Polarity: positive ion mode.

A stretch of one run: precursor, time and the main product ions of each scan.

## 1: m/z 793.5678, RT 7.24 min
"m/z (Th)","Int."
"793.5644","999"
"309.2806","32"
"790.5015","25"
"789.5123","18"
"791.5067","15"
"791.5477","13"
"283.2639","13"
"789.6266","12"
"789.4328","11"
"177.1103","9"
"89.0613","9"
"215.1291","8"
"133.0864","8"
"790.6223","8"
"790.0067","7"
"284.2644","6"
"303.1828","5"
"791.6135","5"
"221.1400","5"
"407.1833","5"
"283.2009","5"
"735.5369","5"

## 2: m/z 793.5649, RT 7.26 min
"m/z (Th)","Int."
"793.5642","999"
"789.6161","19"
"309.2805","15"
"790.6252","13"
"790.4999","13"
"791.5189","10"
"133.0887","8"
"789.5174","8"
"283.2621","8"
"790.0161","7"
"89.0588","6"

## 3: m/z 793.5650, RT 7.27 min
"m/z (Th)","Int."
"793.5656","999"
"789.6099","21"
"283.2657","12"
"790.5062","12"
"790.6190","10"
"791.5317","10"
"215.1276","9"
"789.5234","9"
"309.2803","8"

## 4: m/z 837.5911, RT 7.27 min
"m/z (Th)","Int."
"837.5911","999"
"833.6375","19"
"309.2776","15"
"834.5167","12"
"133.0861","10"
"311.2940","9"
"833.5175","9"
"835.5565","8"
"835.5152","8"
"834.6326","5"
"177.1131","5"

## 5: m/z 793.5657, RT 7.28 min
"m/z (Th)","Int."
"793.5652","999"
"789.6124","18"
"309.2802","13"
"89.0596","11"
"133.0851","10"
"789.5093","9"
"791.5554","8"
"790.5085","8"
"790.6165","6"

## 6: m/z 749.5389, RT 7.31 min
"m/z (Th)","Int."
"749.5397","999"
"133.0846","18"
"747.5196","16"
"309.2790","12"
"745.9868","12"
"89.0585","10"
"311.2945","8"
"747.0021","8"
"746.5813","7"
"215.1262","7"
"117.0901","7"
"745.5787","6"
"177.1115","5"

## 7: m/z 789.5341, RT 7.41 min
"m/z (Th)","Int."
"789.5332","999"
"309.2771","24"
"785.5740","20"
"310.2819","19"
"786.5806","12"
"507.2759","9"
"133.0860","6"
"311.2919","5"

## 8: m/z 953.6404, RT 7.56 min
"m/z (Th)","Int."
"953.6411","999"
"311.2939","27"
"312.3001","22"
"949.6886","19"
"950.6985","11"
"309.2809","11"
"951.7006","9"
"951.6171","9"
"89.0585","9"
"133.0851","9"
"669.3682","7"
"950.6285","6"

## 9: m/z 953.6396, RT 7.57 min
"m/z (Th)","Int."
"953.6406","999"
"311.2967","27"
"312.2950","19"
"949.6979","14"
"309.2809","13"
"949.6380","12"
"951.5955","11"
"89.0601","9"
"950.6465","6"
"950.6857","6"
"669.3804","6"
"951.6819","5"
"951.9163","5"

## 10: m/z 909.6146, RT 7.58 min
"m/z (Th)","Int."
"909.6147","999"
"907.5825","20"
"312.2978","15"
"905.6523","15"
"905.5493","14"
"311.2899","13"
"309.2782","12"
"905.6160","11"
"625.3482","11"
"906.6508","9"
"908.0807","9"
"906.6088","8"
"133.0856","6"
"215.1222","5"
"888.6221","5"

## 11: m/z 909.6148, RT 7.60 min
"m/z (Th)","Int."
"909.6131","999"
"311.2970","25"
"905.6430","15"
"309.2782","12"
"312.3011","11"
"907.5651","11"
"625.3358","10"
"908.0726","6"
"905.5721","6"
"906.5828","5"

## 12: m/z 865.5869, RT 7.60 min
"m/z (Th)","Int."
"865.5871","999"
"863.5634","44"
"864.0572","42"
"309.2797","23"
"312.2960","23"
"311.2943","21"
"862.5712","17"
"861.6356","17"
"861.5419","9"
"581.3198","8"
"862.0624","7"
"199.1356","6"
"113.0594","5"
"133.0866","5"
"134.0889","5"
"863.0370","5"
"425.3250","5"

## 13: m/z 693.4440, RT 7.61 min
"m/z (Th)","Int."
"693.4412","999"
"311.2936","424"
"691.4639","241"
"690.9644","226"
"690.4919","95"
"689.5126","71"
"312.2980","64"
"133.0867","56"
"89.0598","43"
"690.4422","42"
"221.1399","37"
"309.2785","35"
"177.1124","32"
"682.4421","29"
"283.2619","24"
"199.1313","21"
"689.9382","17"
"682.9501","16"
"313.3049","14"
"683.4533","14"
"87.0450","12"
"254.1517","12"

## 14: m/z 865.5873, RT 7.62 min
"m/z (Th)","Int."
"865.5861","999"
"863.5634","42"
"864.0513","27"
"309.2803","22"
"311.2917","13"
"215.1300","13"
"861.6061","13"
"312.3007","12"
"862.5662","10"
"861.5564","9"
"862.6387","9"
"862.5294","7"
"862.0350","7"
"863.4916","7"
"283.2592","6"
"863.0562","6"
"133.0834","6"
"177.1133","6"
"581.3281","6"
"581.3068","5"

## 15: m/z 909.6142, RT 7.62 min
"m/z (Th)","Int."
"909.6147","999"
"309.2793","18"
"905.6668","17"
"905.5956","17"
"907.6077","15"
"311.2978","15"
"133.0848","15"
"312.2981","12"
"906.6230","11"
"625.3395","9"
"906.6726","8"
"187.1326","8"
"215.1277","8"
"908.0680","8"
"177.1102","6"
"89.0581","6"
"907.0168","6"
"229.1396","6"
"906.5527","6"
"310.2879","5"
"906.0535","5"

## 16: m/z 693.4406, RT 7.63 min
"m/z (Th)","Int."
"693.4397","999"
"690.4834","303"
"311.2940","286"
"691.4644","239"
"690.9662","189"
"689.4820","139"
"133.0870","58"
"312.2989","57"
"177.1116","52"
"309.2771","46"
"660.9413","30"
"691.5471","28"
"310.2810","27"
"89.0614","25"
"243.1501","22"
"682.9473","22"
"215.1251","21"
"682.4528","20"
"283.2588","18"
"87.0435","17"
"689.9248","17"
"683.4561","13"

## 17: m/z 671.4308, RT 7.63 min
"m/z (Th)","Int."
"671.4288","999"
"311.2942","350"
"668.9493","173"
"669.4532","150"
"312.2974","78"
"133.0854","61"
"89.0611","36"
"660.9277","35"
"199.1279","32"
"177.1131","29"
"660.4374","29"
"221.1373","27"
"309.2766","27"
"668.4146","22"
"668.5048","21"
"265.1626","18"
"313.3044","16"
"283.2654","16"
"155.0971","16"
"353.2148","15"
"298.2850","14"
"297.2762","12"

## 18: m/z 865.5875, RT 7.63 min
"m/z (Th)","Int."
"865.5875","999"
"863.5517","46"
"309.2803","23"
"864.0468","20"
"311.2935","19"
"861.6524","11"
"862.0150","11"
"861.5332","11"
"862.5528","10"
"310.2822","10"
"862.0627","10"
"581.3145","8"
"863.0383","7"
"215.1206","6"
"603.4514","5"
"862.4943","5"

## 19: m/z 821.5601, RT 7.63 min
"m/z (Th)","Int."
"821.5585","999"
"819.5239","98"
"820.0294","88"
"309.2793","31"
"311.2981","24"
"312.2976","14"
"537.2943","14"
"817.5177","14"
"818.5385","14"
"89.0613","12"
"817.5845","9"
"818.0488","9"
"133.0877","8"
"818.9991","7"
"253.1443","6"
"117.0879","6"
"303.1786","6"
"451.2664","6"
"310.2762","5"
"221.1309","5"

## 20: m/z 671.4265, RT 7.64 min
"m/z (Th)","Int."
"671.4277","999"
"311.2945","244"
"668.9479","208"
"669.4496","180"
"312.2975","40"
"133.0850","30"
"309.2818","30"
"668.4133","30"
"660.4344","25"
"89.0590","24"
"177.1102","23"
"660.9321","19"
"661.4498","19"
"199.1282","17"
"667.9307","15"
"210.1159","14"
"313.2845","12"
"144.0733","12"
"283.2643","11"
"221.1327","10"
"244.1612","10"
"297.2785","10"

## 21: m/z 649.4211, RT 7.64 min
"m/z (Th)","Int."
"649.4119","999"
"311.2949","531"
"646.4604","175"
"647.4399","118"
"646.9380","118"
"312.2980","98"
"133.0846","81"
"233.1736","51"
"89.0606","50"
"175.1322","44"
"221.1395","42"
"177.1117","41"
"309.2824","41"
"646.4146","41"
"645.4567","32"
"199.1273","29"
"291.2134","29"
"638.4237","27"
"87.0441","26"
"638.9280","23"
"204.1531","23"
"117.0908","23"

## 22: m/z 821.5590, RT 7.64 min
"m/z (Th)","Int."
"821.5601","999"
"820.0297","71"
"819.5288","64"
"309.2810","37"
"311.2956","26"
"819.5844","17"
"537.2933","17"
"310.2834","13"
"818.5138","13"
"283.2625","12"
"818.6140","11"
"312.2955","11"
"89.0612","9"
"819.0186","9"
"817.5872","9"
"184.0735","6"
"818.0533","6"
"817.9810","6"
"209.1546","6"
"147.0958","5"

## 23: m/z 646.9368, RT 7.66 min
"m/z (Th)","Int."
"311.2960","999"
"646.9365","381"
"312.2975","183"
"175.1336","146"
"133.0852","127"
"644.9690","84"
"643.4249","83"
"117.0912","73"
"638.4246","70"
"644.4623","64"
"254.1445","55"
"87.0427","54"
"195.1446","50"
"638.9216","48"
"309.2837","46"
"177.1116","45"
"199.1339","44"
"89.0591","43"
"108.0846","42"
"636.4329","41"
"85.1015","38"
"80.0531","38"

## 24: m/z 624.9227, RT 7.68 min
"m/z (Th)","Int."
"622.0291","999"
"623.0322","153"
"540.0052","68"
"311.2936","63"
"477.9865","31"
"558.0160","26"
"393.9709","25"
"624.9248","22"
"475.9945","22"
"312.2981","20"
"455.9826","16"
"227.9248","15"
"245.9352","14"
"413.9808","13"
"267.9408","12"
"351.9611","12"
"269.9397","12"
"331.9543","12"
"415.9724","12"
"247.9336","12"
"290.9268","11"
"287.9466","10"

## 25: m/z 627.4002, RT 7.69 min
"m/z (Th)","Int."
"627.4002","999"
"311.2942","299"
"625.4301","176"
"624.9193","133"
"624.0306","126"
"312.2991","88"
"439.3583","55"
"309.2805","53"
"625.0395","42"
"89.0621","35"
"133.0829","31"
"616.9055","28"
"425.3405","27"
"343.2404","25"
"199.1350","24"
"421.3509","23"
"425.3779","23"
"159.1193","20"
"483.3719","20"
"276.1602","19"
"607.4280","19"
"166.0922","19"

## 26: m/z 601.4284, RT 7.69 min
"m/z (Th)","Int."
"601.4285","999"
"311.2940","337"
"598.3978","147"
"598.9025","65"
"312.2954","60"
"599.9020","45"
"594.3952","34"
"177.1111","29"
"594.9077","29"
"599.3879","28"
"276.1573","26"
"309.2820","21"
"377.2151","19"
"232.1263","18"
"591.9197","17"
"598.4595","17"
"103.0769","17"
"212.1401","17"
"594.8765","16"
"89.0584","15"
"210.1155","15"
"227.2005","15"

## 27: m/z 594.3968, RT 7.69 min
"m/z (Th)","Int."
"311.2943","999"
"312.2966","280"
"133.0852","193"
"89.0594","190"
"166.0910","133"
"297.2768","119"
"177.1135","99"
"221.1420","75"
"309.2771","66"
"591.8887","61"
"313.3076","55"
"591.4341","53"
"232.1320","51"
"147.1155","50"
"591.3869","50"
"85.1042","49"
"117.0906","45"
"121.1018","41"
"188.0973","39"
"265.1655","37"
"254.1381","36"
"79.0592","35"

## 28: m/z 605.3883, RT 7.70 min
"m/z (Th)","Int."
"605.3874","999"
"311.2953","238"
"602.4300","131"
"603.4178","100"
"602.9113","76"
"594.4019","51"
"312.2961","48"
"133.0850","40"
"177.1131","31"
"594.8970","28"
"89.0585","27"
"309.2755","13"
"601.4318","13"
"210.1170","13"
"601.8835","12"
"85.1013","12"
"595.3938","12"
"421.2441","12"
"232.1283","11"
"283.2646","11"
"313.3009","10"
"144.0760","9"

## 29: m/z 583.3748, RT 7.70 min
"m/z (Th)","Int."
"583.3738","999"
"311.2951","312"
"312.3022","77"
"581.4024","64"
"580.8983","59"
"133.0863","50"
"89.0599","39"
"572.8830","30"
"177.1121","26"
"365.2650","19"
"572.3812","18"
"387.2729","18"
"87.0422","14"
"188.0985","13"
"313.2949","12"
"199.1284","12"
"581.4598","12"
"232.1197","11"
"573.3777","11"
"189.1234","10"
"457.2785","10"
"102.0668","10"

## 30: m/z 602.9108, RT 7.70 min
"m/z (Th)","Int."
"311.2943","999"
"312.2980","353"
"602.9107","249"
"309.2791","147"
"133.0851","141"
"599.4014","115"
"599.4338","109"
"594.8925","98"
"595.3943","92"
"232.1306","88"
"600.4326","78"
"131.1080","69"
"199.1303","69"
"210.1132","68"
"147.1023","65"
"573.3875","65"
"89.0587","58"
"177.1114","54"
"572.8798","54"
"85.0645","53"
"599.9025","50"
"425.3410","47"
